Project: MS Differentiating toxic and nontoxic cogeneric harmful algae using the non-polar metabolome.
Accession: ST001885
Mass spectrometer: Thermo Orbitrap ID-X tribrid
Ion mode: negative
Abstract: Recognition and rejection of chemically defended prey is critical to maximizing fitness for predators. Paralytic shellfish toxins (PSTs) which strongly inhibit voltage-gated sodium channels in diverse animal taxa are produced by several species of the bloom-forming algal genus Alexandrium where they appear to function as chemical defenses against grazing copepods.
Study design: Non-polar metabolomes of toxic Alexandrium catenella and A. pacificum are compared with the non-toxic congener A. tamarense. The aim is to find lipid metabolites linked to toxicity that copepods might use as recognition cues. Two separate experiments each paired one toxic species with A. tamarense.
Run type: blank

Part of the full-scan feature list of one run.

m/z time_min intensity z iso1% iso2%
483.045 5.68 4.2e4 - - -
665.005 5.68 4.1e4 - - -
559.020 5.68 4.0e4 - - -
295.001 5.69 4.5e4 - - -
331.002 5.70 4.9e4 - - -
1337.199 5.70 4.0e4 - - -
223.029 5.71 8.6e4 - - -
1359.305 5.71 7.4e4 1 106 -
681.036 5.71 4.3e4 - - -
301.012 5.71 4.2e4 - - -
165.041 5.72 1.0e5 - - -
1264.300 5.72 9.2e4 1 119 73
1330.233 5.72 5.9e4 1 100 77
262.995 5.72 4.6e4 - - -
1021.990 5.72 4.2e4 - - -
541.488 5.73 8.6e4 - - -
595.541 5.73 7.6e4 - - -
401.005 5.73 6.4e4 - - -
298.996 5.73 5.9e4 - - -
356.998 5.73 5.0e4 - - -
1336.199 5.73 4.5e4 - - -
333.018 5.73 4.3e4 - - -
294.982 5.73 4.2e4 - - -
547.002 5.73 4.0e4 - - -
1338.197 5.74 4.4e4 - - -
194.989 5.75 8.4e4 - - -
419.032 5.75 8.1e4 - - -
351.008 5.75 6.6e4 - - -
661.030 5.75 5.3e4 - - -
577.031 5.75 4.4e4 - - -
677.042 5.75 4.3e4 - - -
709.048 5.75 4.3e4 - - -
331.002 5.75 4.3e4 - - -
663.026 5.75 4.2e4 - - -
743.034 5.75 4.1e4 - - -
633.619 5.76 6.6e4 - - -
380.999 5.76 4.6e4 - - -
321.017 5.76 4.2e4 - - -
829.049 5.76 4.0e4 - - -
647.014 5.76 5.5e4 - - -
673.030 5.76 4.5e4 - - -
641.024 5.76 4.3e4 - - -
983.540 5.77 7.8e4 1 77 -
356.998 5.77 5.4e4 - - -
725.043 5.78 4.1e4 - - -
200.859 5.84 4.4e4 - - -
380.999 5.84 4.0e4 - - -
218.989 5.86 7.1e4 - - -
541.488 5.89 6.4e4 - - -
619.503 5.89 5.2e4 - - -
632.999 5.89 4.4e4 - - -
295.001 5.90 4.8e4 - - -
321.017 5.90 4.5e4 - - -
356.998 5.90 5.6e4 - - -
351.008 5.91 5.8e4 - - -
173.436 5.91 5.6e4 - - -
331.002 5.91 5.4e4 - - -
519.010 5.91 4.6e4 - - -
921.640 5.92 4.6e4 - - -
336.992 5.92 4.1e4 - - -
316.986 5.93 4.3e4 - - -
218.989 5.95 6.3e4 - - -
173.436 5.96 5.0e4 - - -
401.005 5.96 4.0e4 - - -
319.001 6.00 4.0e4 - - -
581.042 6.01 4.1e4 - - -
431.015 6.01 4.0e4 - - -
368.999 6.03 5.0e4 - - -
308.003 6.03 4.5e4 - - -
218.989 6.03 7.2e4 - - -
356.998 6.04 6.1e4 - - -
1311.312 6.04 4.5e4 1 74 -
262.995 6.04 4.3e4 - - -
1307.314 6.05 7.3e4 1 130 -
218.989 6.06 6.0e4 - - -
331.002 6.06 4.1e4 - - -
1310.313 6.08 6.3e4 - - -
296.997 6.08 4.1e4 - - -
295.001 6.13 4.5e4 - - -
351.008 6.14 4.6e4 - - -
207.051 6.16 4.6e4 - - -
721.540 6.18 9.8e4 1 42 -
356.998 6.18 6.2e4 - - -
401.005 6.18 5.6e4 - - -
665.005 6.18 4.6e4 - - -
298.996 6.18 4.1e4 - - -
351.007 6.19 6.4e4 - - -
531.027 6.19 4.9e4 - - -
368.999 6.20 5.7e4 - - -
218.989 6.21 7.4e4 - - -
339.007 6.21 5.9e4 - - -
321.016 6.22 4.0e4 - - -
319.000 6.23 4.4e4 - - -
333.018 6.23 4.0e4 - - -
679.020 6.24 4.7e4 - - -
287.013 6.24 4.0e4 - - -
351.008 6.25 5.3e4 - - -
223.029 6.26 9.2e4 - - -
1338.319 6.26 7.8e4 1 108 -
1346.328 6.26 4.6e4 - - -
1404.252 6.26 4.2e4 1 96 -
1434.323 6.27 6.3e4 - - -
695.547 6.28 5.5e4 - - -
1433.324 6.28 4.1e4 - - -
368.998 6.29 5.2e4 - - -
380.999 6.29 4.0e4 - - -
339.008 6.30 5.3e4 - - -
351.008 6.33 5.7e4 - - -
262.995 6.34 4.4e4 - - -
1765.952 6.35 5.2e4 - - -
339.007 6.37 5.4e4 - - -
572.997 6.37 4.7e4 - - -
693.434 6.39 6.2e4 - - -
809.410 6.40 7.1e4 - - -
695.432 6.40 6.6e4 - - -
807.412 6.40 5.4e4 - - -
737.551 6.41 5.2e4 - - -
567.026 6.41 4.3e4 - - -
659.015 6.41 4.0e4 - - -
395.015 6.43 4.9e4 - - -
659.051 6.43 4.6e4 - - -
344.997 6.43 4.3e4 - - -
218.989 6.43 7.9e4 - - -
262.995 6.43 5.6e4 - - -
775.040 6.43 5.3e4 - - -
230.989 6.43 5.3e4 - - -
463.022 6.43 5.2e4 - - -
333.017 6.43 5.0e4 - - -
607.021 6.43 4.1e4 - - -
593.082 6.44 8.1e4 - - -
447.028 6.44 8.0e4 - - -
451.039 6.44 8.0e4 - - -
483.045 6.44 6.5e4 - - -
341.145 6.44 5.8e4 - - -
673.030 6.44 5.2e4 - - -
623.033 6.44 5.0e4 - - -
665.005 6.44 4.7e4 - - -
429.037 6.44 4.7e4 - - -
327.007 6.44 4.2e4 - - -
539.036 6.44 4.1e4 - - -
273.017 6.45 9.5e4 - - -
368.999 6.45 9.2e4 - - -
280.986 6.45 5.7e4 - - -
344.979 6.45 5.0e4 - - -
627.028 6.45 4.8e4 - - -
363.008 6.45 4.7e4 - - -
535.002 6.45 4.5e4 - - -
502.996 6.45 4.5e4 - - -
415.057 6.45 4.5e4 - - -
346.993 6.45 4.4e4 - - -
605.042 6.45 4.3e4 - - -
426.982 6.45 4.2e4 - - -
793.030 6.45 4.2e4 - - -
707.034 6.45 4.1e4 - - -
387.860 6.45 4.0e4 - - -
213.015 6.45 4.0e4 - - -
345.104 6.46 1.1e5 - - -
1449.320 6.46 9.1e4 1 131 108
294.950 6.46 8.4e4 - - -
451.002 6.46 7.4e4 - - -
499.021 6.46 7.3e4 - - -
356.998 6.46 7.3e4 - - -
319.002 6.46 6.2e4 - - -
389.005 6.46 6.1e4 - - -
645.035 6.46 6.0e4 - - -
647.483 6.46 5.6e4 - - -
513.000 6.46 5.6e4 - - -
170.833 6.46 5.3e4 - - -
396.891 6.46 5.2e4 - - -
529.011 6.46 4.8e4 - - -
301.010 6.46 4.7e4 - - -
577.011 6.46 4.6e4 - - -
543.027 6.46 4.6e4 - - -
189.008 6.46 4.5e4 - - -
739.059 6.46 4.5e4 - - -
659.071 6.46 4.4e4 - - -
329.901 6.46 4.3e4 - - -
464.879 6.46 4.2e4 - - -
353.024 6.46 4.2e4 - - -
509.025 6.46 4.2e4 - - -
561.016 6.46 4.0e4 - - -
465.877 6.46 4.0e4 - - -
242.944 6.46 4.0e4 - - -
293.176 6.47 1.2e5 - - -
226.995 6.47 1.1e5 - - -
194.989 6.47 9.6e4 - - -
465.018 6.47 9.4e4 - - -
244.986 6.47 9.1e4 - - -
1236.004 6.47 8.8e4 - - -
651.026 6.47 7.2e4 - - -
724.503 6.47 7.1e4 - - -
514.894 6.47 6.8e4 - - -
371.014 6.47 6.1e4 - - -
615.027 6.47 5.7e4 - - -
627.008 6.47 5.7e4 - - -
307.002 6.47 5.4e4 - - -
319.038 6.47 5.2e4 - - -
713.023 6.47 4.9e4 - - -
595.021 6.47 4.7e4 - - -
641.024 6.47 4.7e4 - - -
